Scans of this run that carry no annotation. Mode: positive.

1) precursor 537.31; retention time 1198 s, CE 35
282.12 2
381.21 22
476.73 9
477.37 44
518.69 16
519.34 100
520.22 7

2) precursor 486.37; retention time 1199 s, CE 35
147.09 10
197.09 7
199.13 12
225.45 2
227.07 47
242.18 20
260.26 100
295.10 9
339.93 15
355.09 3
357.33 3
371.35 3
372.06 5
373.27 12
391.92 6
392.88 10
441.91 5
448.23 5
451.21 3
459.04 3
467.24 5
467.94 49
469.01 17
469.90 3
471.49 3
476.60 8
477.55 5
486.02 6

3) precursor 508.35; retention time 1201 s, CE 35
267.26 6
349.37 10
377.22 4
379.35 4
380.27 100
394.04 4
395.32 64
414.10 4
415.00 2
462.53 3
464.19 7
472.15 2
473.26 4
478.47 2
489.19 7
490.00 26
490.92 14
499.32 4

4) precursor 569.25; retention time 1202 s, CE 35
328.09 2
454.73 7
474.90 3
475.94 5
508.27 8
509.25 100
524.50 3
531.05 4
533.09 6
539.32 2
550.11 8
551.01 37
551.80 12
552.82 3
560.58 4

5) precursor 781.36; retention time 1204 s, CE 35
419.24 10
518.27 7
588.26 8
644.50 7
652.45 20
653.37 7
666.88 27
685.53 5
687.78 6
699.35 19
716.04 12
716.81 22
717.44 100
718.42 9
719.33 9
720.83 6
733.69 7
734.74 6
736.09 17
736.92 9
743.17 11
744.25 14
745.22 22
755.03 5
761.55 14
762.60 65
763.43 64
764.36 11

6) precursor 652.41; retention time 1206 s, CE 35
297.16 9
365.23 4
410.23 21
411.25 3
443.29 2
462.38 6
478.30 41
480.47 14
505.70 3
506.44 9
511.38 12
523.45 6
524.48 11
537.87 4
539.00 2
558.78 3
607.39 2
608.44 66
615.85 3
616.91 3
623.98 2
624.61 11
634.38 100

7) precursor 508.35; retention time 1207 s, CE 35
267.14 8
282.15 4
349.25 9
377.25 3
380.27 100
393.98 2
395.23 57
413.89 5
414.93 4
436.92 3
462.31 4
463.50 2
464.47 8
471.85 2
489.76 20
490.48 11
491.09 8
499.05 3

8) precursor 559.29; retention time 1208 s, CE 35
219.15 3
428.23 4
440.23 13
444.93 3
464.17 2
464.93 4
465.98 3
479.19 7
499.31 100
500.29 2
517.35 9
521.39 3
522.54 3
524.38 3
539.20 4
540.03 4
541.03 24
541.98 12

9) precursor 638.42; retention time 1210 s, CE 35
395.31 6
396.25 8
397.27 2
463.40 4
491.42 4
492.32 8
508.42 27
509.43 100
510.43 17
524.37 4
575.31 4
602.23 5
619.68 17
620.55 28

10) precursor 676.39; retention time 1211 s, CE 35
258.08 9
288.05 5
389.21 8
401.07 4
417.14 7
434.75 8
502.42 13
512.35 9
530.30 12
539.62 5
546.33 7
547.35 15
548.39 7
562.10 46
562.86 8
581.31 4
582.00 8
582.84 8
616.08 10
622.49 10
632.46 10
633.53 4
639.75 16
640.47 22
641.38 7
657.63 43
658.53 100
660.45 4

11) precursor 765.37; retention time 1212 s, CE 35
272.05 5
360.19 5
391.20 4
402.96 16
421.12 6
473.99 8
488.41 5
492.22 4
502.03 13
520.21 8
619.21 7
636.28 46
637.29 15
651.00 19
667.44 17
671.63 4
705.06 3
718.84 6
723.28 6
726.38 4
727.30 6
728.51 11
729.34 13
744.65 7
745.46 5
746.26 9
747.26 100
748.55 6

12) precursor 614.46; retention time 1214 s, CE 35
197.21 9
199.18 2
214.14 2
224.12 7
225.10 2
227.11 5
242.17 5
260.10 4
320.29 5
327.34 5
337.29 25
338.30 5
355.31 30
373.29 23
423.27 3
440.39 21
450.36 23
451.44 4
468.39 100
486.34 51
499.88 3
519.84 4
520.78 2
577.87 4
596.34 98
597.69 3
605.46 2

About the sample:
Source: Homo sapiens
MS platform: Thermo LTQ XL
Method: gel loaded with 175ug_Peptide
Fraction: gel slice 6
Material: sweat
Treatment: exercise on treadmill
Sample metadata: chromatography: Reversed phase; Easy-Spray PepMap 50µm x 150µm, 100Å, 2µm
Title: The in-gel proteomic characterization of exercise-induced sweat - (part III)
